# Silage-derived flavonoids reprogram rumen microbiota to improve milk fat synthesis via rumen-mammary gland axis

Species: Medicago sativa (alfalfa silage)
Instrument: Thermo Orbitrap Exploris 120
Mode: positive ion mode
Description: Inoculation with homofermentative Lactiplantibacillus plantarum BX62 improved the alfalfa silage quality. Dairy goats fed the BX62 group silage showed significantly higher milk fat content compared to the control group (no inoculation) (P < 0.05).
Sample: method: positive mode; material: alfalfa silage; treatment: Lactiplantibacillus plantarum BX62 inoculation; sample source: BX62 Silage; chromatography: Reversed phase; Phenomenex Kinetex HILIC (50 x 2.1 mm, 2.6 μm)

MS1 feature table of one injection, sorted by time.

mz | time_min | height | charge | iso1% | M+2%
415.282 | 4.69 | 2.0e6 | - | - | -
211.169 | 4.69 | 1.7e6 | - | - | -
225.185 | 4.69 | 1.6e6 | - | - | -
185.153 | 4.69 | 1.6e6 | - | - | -
469.366 | 4.69 | 1.6e6 | - | - | -
398.326 | 4.69 | 1.5e6 | - | - | -
476.335 | 4.69 | 1.4e6 | - | - | -
189.164 | 4.69 | 1.4e6 | - | - | -
447.272 | 4.69 | 1.3e6 | - | - | -
416.276 | 4.69 | 1.3e6 | - | - | -
413.267 | 4.69 | 1.3e6 | - | - | -
672.525 | 4.69 | 7.0e6 | 1 | 36 | -
625.263 | 4.69 | 6.0e6 | 1 | 35 | -
409.293 | 4.69 | 5.2e6 | 1 | 24 | -
665.297 | 4.69 | 5.2e6 | 1 | 39 | -
593.276 | 4.69 | 4.4e6 | 1 | 41 | -
357.300 | 4.69 | 4.3e6 | - | - | -
440.280 | 4.69 | 4.3e6 | 1 | 30 | -
657.397 | 4.69 | 3.3e6 | 1 | 37 | -
462.262 | 4.69 | 3.2e6 | 1 | 32 | -
400.342 | 4.69 | 3.0e6 | 1 | 20 | -
355.284 | 4.69 | 2.7e6 | - | - | -
321.278 | 4.69 | 2.6e6 | - | - | -
647.450 | 4.69 | 2.6e6 | 1 | 37 | -
417.298 | 4.69 | 2.3e6 | - | - | -
423.310 | 4.69 | 2.2e6 | - | - | -
635.415 | 4.69 | 2.2e6 | 1 | 48 | -
403.282 | 4.69 | 2.2e6 | - | - | -
435.308 | 4.69 | 2.1e6 | - | - | -
462.322 | 4.69 | 2.1e6 | - | - | -
529.350 | 4.69 | 2.1e6 | - | - | -
413.302 | 4.69 | 2.1e6 | - | - | -
377.305 | 4.69 | 2.0e6 | - | - | -
599.410 | 4.69 | 1.9e6 | - | - | -
207.174 | 4.69 | 1.9e6 | - | - | -
543.329 | 4.69 | 1.9e6 | - | - | -
454.353 | 4.69 | 1.8e6 | - | - | -
617.407 | 4.69 | 1.8e6 | - | - | -
179.143 | 4.69 | 1.8e6 | - | - | -
197.153 | 4.69 | 1.7e6 | - | - | -
455.353 | 4.69 | 1.7e6 | - | - | -
485.324 | 4.69 | 1.7e6 | - | - | -
491.373 | 4.69 | 1.7e6 | - | - | -
401.266 | 4.69 | 1.6e6 | - | - | -
487.341 | 4.69 | 1.5e6 | - | - | -
699.444 | 4.69 | 1.5e6 | 1 | 46 | -
395.256 | 4.69 | 1.5e6 | - | - | -
97.101 | 4.69 | 1.4e6 | - | - | -
795.453 | 4.69 | 1.4e6 | - | - | -
709.477 | 4.69 | 1.4e6 | 1 | 42 | -
394.294 | 4.69 | 1.4e6 | - | - | -
641.404 | 4.69 | 1.4e6 | 1 | 52 | -
481.330 | 4.69 | 1.4e6 | - | - | -
478.293 | 4.69 | 1.3e6 | - | - | -
945.480 | 4.69 | 1.3e6 | - | - | -
632.526 | 4.69 | 1.3e6 | - | - | -
199.169 | 4.69 | 1.3e6 | - | - | -
634.420 | 4.69 | 1.2e6 | - | - | -
923.500 | 4.70 | 4.7e6 | 1 | 50 | 19
464.277 | 4.70 | 3.4e6 | 1 | 38 | -
811.447 | 4.70 | 2.7e6 | 1 | 47 | -
423.251 | 4.70 | 2.5e6 | - | - | -
774.593 | 4.70 | 2.9e6 | 1 | 51 | -
757.566 | 4.70 | 1.9e6 | 1 | 59 | -
421.256 | 4.70 | 1.5e6 | - | - | -
85.076 | 4.71 | 9.2e6 | - | - | -
372.311 | 4.71 | 2.6e6 | - | - | -
526.446 | 4.71 | 1.6e6 | - | - | -
779.549 | 4.71 | 1.6e6 | 1 | 59 | -
455.385 | 4.72 | 1.8e6 | - | - | -
608.207 | 4.72 | 1.7e6 | - | - | -
606.247 | 4.72 | 1.3e6 | - | - | -
629.237 | 4.72 | 5.4e6 | 1 | 43 | 9
639.281 | 4.72 | 3.9e6 | 1 | 37 | -
287.222 | 4.72 | 2.6e6 | - | - | -
309.204 | 4.72 | 1.8e6 | - | - | -
468.296 | 4.72 | 1.6e6 | - | - | -
639.318 | 4.73 | 3.9e6 | 1 | 48 | -
344.278 | 4.73 | 2.3e6 | - | - | -
354.263 | 4.73 | 1.6e6 | - | - | -
394.306 | 4.74 | 4.5e6 | - | - | -
393.261 | 4.74 | 2.3e6 | - | - | -
251.237 | 4.74 | 1.6e6 | - | - | -
349.237 | 4.74 | 1.5e6 | - | - | -
595.255 | 4.74 | 7.3e6 | 1 | 38 | 11
390.358 | 4.74 | 1.6e6 | - | - | -
309.279 | 4.75 | 9.1e6 | 1 | 25 | -
367.282 | 4.75 | 9.0e6 | 1 | 20 | -
375.268 | 4.75 | 8.7e6 | 1 | 27 | -
730.568 | 4.75 | 7.6e6 | 1 | 40 | -
344.256 | 4.75 | 5.3e6 | 1 | 18 | -
327.289 | 4.75 | 4.8e6 | - | - | -
713.541 | 4.75 | 4.6e6 | 1 | 38 | -
338.268 | 4.75 | 3.7e6 | 1 | 19 | -
356.279 | 4.75 | 3.0e6 | 1 | 24 | -
611.277 | 4.75 | 1.3e6 | - | - | -
735.523 | 4.75 | 4.1e6 | 1 | 46 | -
437.266 | 4.75 | 2.2e6 | 1 | 25 | -
428.300 | 4.75 | 1.4e6 | 1 | 44 | -
333.240 | 4.76 | 6.4e6 | 1 | 24 | -
74.060 | 4.76 | 2.5e6 | - | - | -
341.284 | 4.76 | 2.2e6 | 1 | 28 | -
438.358 | 4.76 | 1.2e6 | - | - | -
261.221 | 4.77 | 4.9e6 | 1 | 22 | -
311.258 | 4.77 | 2.6e6 | - | - | -
408.310 | 4.77 | 2.5e6 | 1 | 29 | -
607.204 | 4.77 | 2.2e6 | - | - | -
837.590 | 4.77 | 1.7e6 | 1 | 64 | -
243.211 | 4.77 | 1.7e6 | - | - | -
349.252 | 4.77 | 1.7e6 | - | - | -
815.608 | 4.77 | 1.6e6 | 1 | 52 | -
653.296 | 4.77 | 7.3e6 | 1 | 39 | 9
341.268 | 4.77 | 4.9e6 | 1 | 23 | -
420.274 | 4.77 | 4.1e6 | 1 | 26 | -
832.635 | 4.77 | 3.4e6 | 1 | 54 | 15
383.279 | 4.77 | 1.8e6 | - | - | -
259.205 | 4.78 | 6.4e6 | 1 | 18 | -
696.395 | 4.78 | 3.6e6 | 1 | 32 | -
359.198 | 4.78 | 3.3e6 | 1 | 24 | -
701.351 | 4.78 | 3.2e6 | 1 | 50 | -
353.305 | 4.78 | 2.7e6 | - | - | -
249.185 | 4.78 | 2.1e6 | - | - | -
934.702 | 4.78 | 1.3e6 | 1 | 50 | -
209.153 | 4.78 | 1.3e6 | - | - | -
303.232 | 4.79 | 6.9e6 | 1 | 20 | 35
336.253 | 4.79 | 6.5e6 | 1 | 25 | -
330.300 | 4.79 | 5.9e6 | 1 | 23 | -
368.316 | 4.79 | 3.9e6 | 1 | 25 | -
576.499 | 4.79 | 3.7e6 | 1 | 38 | -
257.190 | 4.79 | 3.2e6 | 1 | 25 | -
663.459 | 4.79 | 2.1e6 | - | - | -
459.346 | 4.79 | 2.0e6 | 2 | 34 | -
241.195 | 4.79 | 1.8e6 | - | - | -
551.265 | 4.79 | 1.7e6 | - | - | -
452.337 | 4.79 | 1.6e6 | - | - | -
361.214 | 4.79 | 1.6e6 | - | - | -
367.263 | 4.79 | 1.5e6 | - | - | -
510.378 | 4.79 | 1.3e6 | 2 | 43 | -
255.195 | 4.79 | 1.3e6 | - | - | -
436.306 | 4.79 | 1.3e6 | - | - | -
361.235 | 4.79 | 8.5e6 | 1 | 24 | -
172.133 | 4.79 | 7.5e6 | - | - | -
627.500 | 4.79 | 1.9e6 | 1 | 65 | -
263.201 | 4.79 | 1.3e6 | - | - | -
278.248 | 4.80 | 5.6e6 | 1 | 23 | -
103.086 | 4.80 | 3.0e6 | - | - | -
526.447 | 4.80 | 2.0e6 | 1 | 41 | -
372.274 | 4.80 | 1.5e6 | - | - | -
426.358 | 4.80 | 1.3e6 | - | - | -
364.284 | 4.80 | 9.9e6 | 1 | 27 | -
331.224 | 4.80 | 9.1e6 | 1 | 22 | -
441.337 | 4.80 | 4.4e6 | 1 | 26 | -
389.266 | 4.80 | 2.1e6 | 1 | 23 | -
679.369 | 4.80 | 1.9e6 | 1 | 39 | -
454.354 | 4.80 | 1.6e6 | - | - | -
409.294 | 4.80 | 1.6e6 | - | - | -
423.326 | 4.80 | 1.4e6 | - | - | -
398.326 | 4.81 | 9.3e6 | 1 | 23 | -
788.609 | 4.81 | 7.3e6 | 1 | 43 | 13
771.582 | 4.81 | 4.5e6 | 1 | 48 | -
793.565 | 4.81 | 4.0e6 | 1 | 43 | -
419.315 | 4.81 | 2.3e6 | - | - | -
354.299 | 4.81 | 2.1e6 | 1 | 20 | -
829.507 | 4.81 | 1.7e6 | 1 | 52 | -
380.316 | 4.82 | 6.5e6 | 1 | 26 | -
457.331 | 4.82 | 5.7e6 | 1 | 28 | -
771.505 | 4.82 | 3.5e6 | 1 | 52 | -
291.232 | 4.82 | 3.5e6 | - | - | -
76.039 | 4.82 | 3.5e6 | - | - | -
439.357 | 4.82 | 2.6e6 | 1 | 25 | -
420.307 | 4.82 | 1.6e6 | - | - | -
609.451 | 4.82 | 1.5e6 | 1 | 32 | -
485.363 | 4.82 | 1.5e6 | - | - | -
895.633 | 4.82 | 1.5e6 | 1 | 49 | -
622.468 | 4.82 | 1.3e6 | - | - | -
426.300 | 4.82 | 6.1e6 | 1 | 34 | -
503.337 | 4.82 | 3.8e6 | - | - | -
890.677 | 4.82 | 2.6e6 | 1 | 54 | -
485.337 | 4.82 | 1.7e6 | 1 | 37 | -
437.327 | 4.82 | 1.6e6 | 2 | 42 | -
599.446 | 4.83 | 2.8e6 | 1 | 46 | -
569.422 | 4.83 | 1.5e6 | - | - | -
188.128 | 4.83 | 1.4e6 | - | - | -
466.293 | 4.84 | 2.0e6 | 1 | 29 | -
627.423 | 4.84 | 1.9e6 | 1 | 43 | -
411.326 | 4.84 | 4.1e6 | - | - | -
488.362 | 4.84 | 1.9e6 | 2 | 58 | -
496.340 | 4.84 | 1.5e6 | - | - | -
269.247 | 4.84 | 1.4e6 | - | - | -
504.340 | 4.84 | 1.3e6 | - | - | -
393.279 | 4.85 | 4.9e6 | 1 | 27 | 12
625.265 | 4.85 | 4.6e6 | 1 | 40 | -
281.247 | 4.85 | 4.3e6 | 1 | 20 | -
651.282 | 4.85 | 3.9e6 | 1 | 39 | -
410.326 | 4.85 | 3.5e6 | - | - | -
331.081 | 4.85 | 2.9e6 | - | - | -
253.252 | 4.85 | 2.6e6 | - | - | -
449.325 | 4.85 | 2.2e6 | - | - | -
398.305 | 4.85 | 2.1e6 | 1 | 37 | -
429.319 | 4.85 | 1.7e6 | - | - | -
287.055 | 4.85 | 1.6e6 | - | - | -
455.353 | 4.85 | 1.5e6 | - | - | -
539.395 | 4.85 | 1.4e6 | 2 | 64 | -
589.447 | 4.85 | 1.4e6 | - | - | -
385.343 | 4.85 | 1.4e6 | - | - | -
529.351 | 4.85 | 1.4e6 | - | - | -
473.324 | 4.85 | 1.3e6 | - | - | -
433.331 | 4.86 | 4.9e6 | - | - | -
828.438 | 4.86 | 1.5e6 | 1 | 50 | -
361.274 | 4.86 | 1.3e6 | - | - | -
247.242 | 4.86 | 2.7e6 | - | - | -
592.291 | 4.86 | 2.4e6 | - | - | -
556.421 | 4.86 | 1.9e6 | 1 | 33 | -
385.293 | 4.86 | 1.9e6 | - | - | -
359.315 | 4.86 | 1.3e6 | - | - | -
632.444 | 4.86 | 1.3e6 | - | - | -
629.438 | 4.86 | 1.2e6 | - | - | -
434.323 | 4.87 | 6.1e6 | 1 | 25 | -
846.651 | 4.87 | 5.4e6 | 1 | 50 | -
829.624 | 4.87 | 5.1e6 | 1 | 45 | 15
333.240 | 4.87 | 5.0e6 | 1 | 22 | -
457.400 | 4.87 | 4.0e6 | 1 | 29 | -
851.606 | 4.87 | 2.4e6 | 1 | 37 | -
348.289 | 4.87 | 2.3e6 | - | - | -
356.316 | 4.87 | 2.1e6 | - | - | -
363.310 | 4.87 | 2.1e6 | - | - | -
833.392 | 4.87 | 1.8e6 | 1 | 48 | -
442.354 | 4.87 | 1.6e6 | - | - | -
439.322 | 4.87 | 1.6e6 | - | - | -
380.337 | 4.87 | 1.5e6 | - | - | -
683.449 | 4.87 | 1.4e6 | 1 | 41 | -
490.354 | 4.87 | 1.4e6 | - | - | -
109.101 | 4.87 | 1.4e6 | - | - | -
408.368 | 4.87 | 1.3e6 | - | - | -
243.210 | 4.87 | 6.4e6 | 1 | 20 | -
370.332 | 4.87 | 5.0e6 | 1 | 26 | -
400.306 | 4.87 | 4.2e6 | 1 | 28 | -
381.299 | 4.87 | 3.6e6 | 1 | 18 | -
565.404 | 4.87 | 2.8e6 | 1 | 57 | -
456.369 | 4.87 | 2.7e6 | - | - | -
1097.491 | 4.87 | 2.7e6 | 1 | 81 | 32
440.374 | 4.87 | 2.2e6 | - | - | -
438.321 | 4.87 | 2.2e6 | - | - | -
948.719 | 4.87 | 2.0e6 | 1 | 62 | -
251.200 | 4.87 | 1.7e6 | - | - | -
211.169 | 4.87 | 1.7e6 | - | - | -
931.692 | 4.87 | 1.7e6 | 1 | 47 | -
237.185 | 4.87 | 1.4e6 | - | - | -
225.185 | 4.87 | 1.4e6 | - | - | -
442.296 | 4.87 | 1.2e6 | - | - | -
517.384 | 4.88 | 2.6e6 | 2 | 48 | -
466.350 | 4.88 | 2.5e6 | 2 | 59 | -
513.415 | 4.88 | 1.7e6 | 1 | 49 | -
415.282 | 4.88 | 1.5e6 | - | - | -
525.897 | 4.88 | 1.3e6 | 2 | 63 | -
341.268 | 4.89 | 2.1e6 | - | - | -
363.289 | 4.89 | 1.5e6 | - | - | -
403.282 | 4.89 | 1.4e6 | - | - | -
469.368 | 4.89 | 1.4e6 | - | - | -
338.342 | 4.89 | 1.4e6 | - | - | -
414.321 | 4.89 | 1.4e6 | - | - | -
511.399 | 4.89 | 1.3e6 | - | - | -
399.347 | 4.89 | 1.2e6 | - | - | -
335.258 | 4.89 | 8.6e6 | 1 | 22 | -
342.299 | 4.89 | 4.3e6 | 1 | 22 | -
313.273 | 4.89 | 3.9e6 | 1 | 22 | -
141.102 | 4.89 | 3.3e6 | - | - | -
568.422 | 4.89 | 2.9e6 | 2 | 35 | -
383.259 | 4.89 | 2.8e6 | 1 | 26 | -
600.417 | 4.89 | 2.6e6 | - | - | -
537.249 | 4.89 | 2.3e6 | 1 | 36 | -
397.295 | 4.89 | 1.9e6 | - | - | -
179.143 | 4.89 | 1.9e6 | - | - | -
357.240 | 4.89 | 1.5e6 | - | - | -
583.415 | 4.90 | 9.9e6 | 1 | 49 | -
615.440 | 4.90 | 4.4e6 | 1 | 42 | -
446.293 | 4.90 | 2.4e6 | 1 | 25 | -
460.415 | 4.90 | 2.1e6 | - | - | -
368.316 | 4.91 | 9.0e6 | 1 | 22 | -
144.102 | 4.91 | 2.2e6 | - | - | -
365.268 | 4.91 | 5.4e6 | 1 | 23 | 71
363.250 | 4.91 | 3.9e6 | 1 | 22 | -
428.337 | 4.91 | 1.5e6 | - | - | -
904.693 | 4.92 | 4.2e6 | 1 | 48 | 17
340.284 | 4.92 | 2.7e6 | 1 | 24 | -
346.271 | 4.92 | 2.6e6 | 1 | 18 | -
228.196 | 4.92 | 2.4e6 | - | - | -
887.666 | 4.92 | 2.2e6 | 1 | 50 | -
909.648 | 4.92 | 2.1e6 | 1 | 48 | -
647.572 | 4.92 | 1.8e6 | 1 | 46 | -
595.291 | 4.92 | 1.5e6 | 1 | 44 | -
738.539 | 4.92 | 1.5e6 | - | - | -
1006.761 | 4.92 | 1.5e6 | 1 | 57 | -
495.370 | 4.93 | 3.8e6 | 2 | 55 | -
103.086 | 4.93 | 3.5e6 | - | - | -
306.251 | 4.93 | 2.5e6 | - | - | -
444.336 | 4.93 | 2.1e6 | 2 | 66 | -
370.295 | 4.93 | 2.0e6 | 1 | 25 | -
70.588 | 4.93 | 1.9e6 | - | - | -
526.430 | 4.93 | 1.7e6 | 1 | 25 | -
431.352 | 4.93 | 1.4e6 | - | - | -
425.287 | 4.93 | 3.0e6 | - | - | -
420.332 | 4.93 | 2.7e6 | - | - | -
546.404 | 4.93 | 2.4e6 | 2 | 72 | -
338.268 | 4.93 | 2.2e6 | 1 | 24 | -
597.433 | 4.93 | 2.2e6 | 2 | 54 | -
503.884 | 4.93 | 2.0e6 | 2 | 58 | -
669.291 | 4.93 | 2.0e6 | 1 | 43 | -
554.918 | 4.93 | 1.9e6 | 2 | 84 | -
421.331 | 4.93 | 1.4e6 | - | - | -
392.315 | 4.93 | 1.4e6 | 1 | 36 | -
286.274 | 4.93 | 1.4e6 | - | - | -
70.588 | 4.94 | 2.5e6 | - | - | -
694.511 | 4.94 | 2.5e6 | 1 | 41 | -
453.357 | 4.94 | 1.7e6 | - | - | -
522.416 | 4.94 | 1.6e6 | 1 | 47 | -
553.426 | 4.94 | 1.5e6 | - | - | -
403.305 | 4.94 | 1.4e6 | - | - | -
648.473 | 4.94 | 1.3e6 | 2 | 65 | -
384.347 | 4.95 | 8.3e6 | 1 | 27 | -
551.265 | 4.95 | 7.4e6 | - | - | -
567.420 | 4.95 | 6.0e6 | - | - | -
85.076 | 4.95 | 5.1e6 | - | - | -
602.514 | 4.95 | 3.4e6 | - | - | -
435.347 | 4.95 | 2.4e6 | 1 | 32 | -
482.404 | 4.95 | 2.2e6 | 1 | 29 | -
142.122 | 4.95 | 1.4e6 | - | - | -
682.562 | 4.95 | 1.4e6 | - | - | -
541.404 | 4.95 | 1.3e6 | - | - | -
385.331 | 4.95 | 1.3e6 | - | - | -
419.256 | 4.95 | 1.2e6 | - | - | -
397.274 | 4.95 | 8.6e6 | 1 | 30 | -
441.337 | 4.95 | 5.8e6 | 1 | 27 | -
427.357 | 4.95 | 2.5e6 | - | - | -
175.148 | 4.95 | 1.8e6 | - | - | -
655.438 | 4.95 | 1.8e6 | 1 | 46 | -
415.299 | 4.95 | 1.5e6 | - | - | -
487.360 | 4.95 | 1.4e6 | - | - | -
563.431 | 4.95 | 1.3e6 | - | - | -
83.085 | 4.95 | 1.3e6 | - | - | -
198.185 | 4.96 | 3.4e6 | - | - | -
547.436 | 4.96 | 3.0e6 | 1 | 44 | -
650.483 | 4.96 | 2.8e6 | 1 | 38 | -
184.169 | 4.96 | 2.6e6 | - | - | -
88.112 | 4.96 | 2.2e6 | - | - | -
224.201 | 4.96 | 2.0e6 | - | - | -
212.201 | 4.96 | 1.4e6 | - | - | -
210.185 | 4.97 | 2.7e6 | - | - | -
392.352 | 4.97 | 2.2e6 | 1 | 31 | -
532.905 | 4.97 | 2.2e6 | 2 | 65 | -
128.143 | 4.97 | 1.9e6 | - | - | -
196.169 | 4.97 | 1.5e6 | - | - | -
238.216 | 4.97 | 1.4e6 | - | - | -
570.437 | 4.97 | 1.4e6 | - | - | -
370.331 | 4.97 | 6.7e6 | 1 | 29 | -
366.300 | 4.97 | 4.8e6 | 1 | 23 | -
342.300 | 4.97 | 4.7e6 | 1 | 25 | -
524.392 | 4.97 | 4.4e6 | 2 | 50 | -
438.379 | 4.97 | 3.0e6 | 1 | 27 | -
962.735 | 4.97 | 3.0e6 | 1 | 51 | 33
606.457 | 4.97 | 2.9e6 | 1 | 51 | -
575.426 | 4.97 | 2.8e6 | 2 | 78 | -
102.127 | 4.97 | 2.7e6 | - | - | -
443.334 | 4.97 | 2.5e6 | - | - | -
611.411 | 4.97 | 2.4e6 | - | - | -
945.708 | 4.97 | 2.2e6 | 1 | 62 | -
473.859 | 4.97 | 2.0e6 | - | - | -
626.460 | 4.97 | 1.7e6 | 2 | 89 | -
421.352 | 4.97 | 1.7e6 | - | - | -
967.690 | 4.97 | 1.6e6 | 1 | 50 | -
631.252 | 4.97 | 1.6e6 | - | - | -
481.871 | 4.97 | 1.6e6 | 2 | 48 | -
74.096 | 4.97 | 1.4e6 | - | - | -
489.393 | 4.97 | 1.3e6 | 1 | 45 | -
315.252 | 4.98 | 1.8e6 | - | - | -
583.938 | 4.98 | 1.4e6 | - | - | -
452.336 | 4.99 | 4.0e6 | 1 | 35 | -
395.315 | 4.99 | 3.7e6 | - | - | -
571.437 | 4.99 | 1.8e6 | - | - | -
409.273 | 4.99 | 1.4e6 | - | - | -
634.973 | 4.99 | 1.2e6 | 2 | 53 | -
563.265 | 4.99 | 6.3e6 | 1 | 42 | -
428.315 | 4.99 | 5.3e6 | 1 | 37 | -
333.279 | 4.99 | 4.5e6 | 1 | 24 | -
411.310 | 4.99 | 4.1e6 | 1 | 19 | -
443.352 | 4.99 | 3.8e6 | - | - | -
293.247 | 4.99 | 2.9e6 | - | - | -
482.329 | 4.99 | 2.8e6 | 1 | 28 | -
524.431 | 4.99 | 2.7e6 | 1 | 42 | -
72.369 | 4.99 | 2.6e6 | - | - | -
369.278 | 4.99 | 2.1e6 | - | - | -
445.368 | 4.99 | 2.0e6 | - | - | -
672.524 | 4.99 | 1.7e6 | - | - | -
677.487 | 4.99 | 1.7e6 | 2 | 69 | -
649.301 | 4.99 | 1.4e6 | - | - | -
377.305 | 4.99 | 1.4e6 | - | - | -
728.525 | 4.99 | 1.4e6 | 2 | 55 | -
242.248 | 4.99 | 1.4e6 | - | - | -
345.278 | 4.99 | 1.3e6 | - | - | -
349.272 | 5.00 | 8.2e6 | 1 | 21 | -
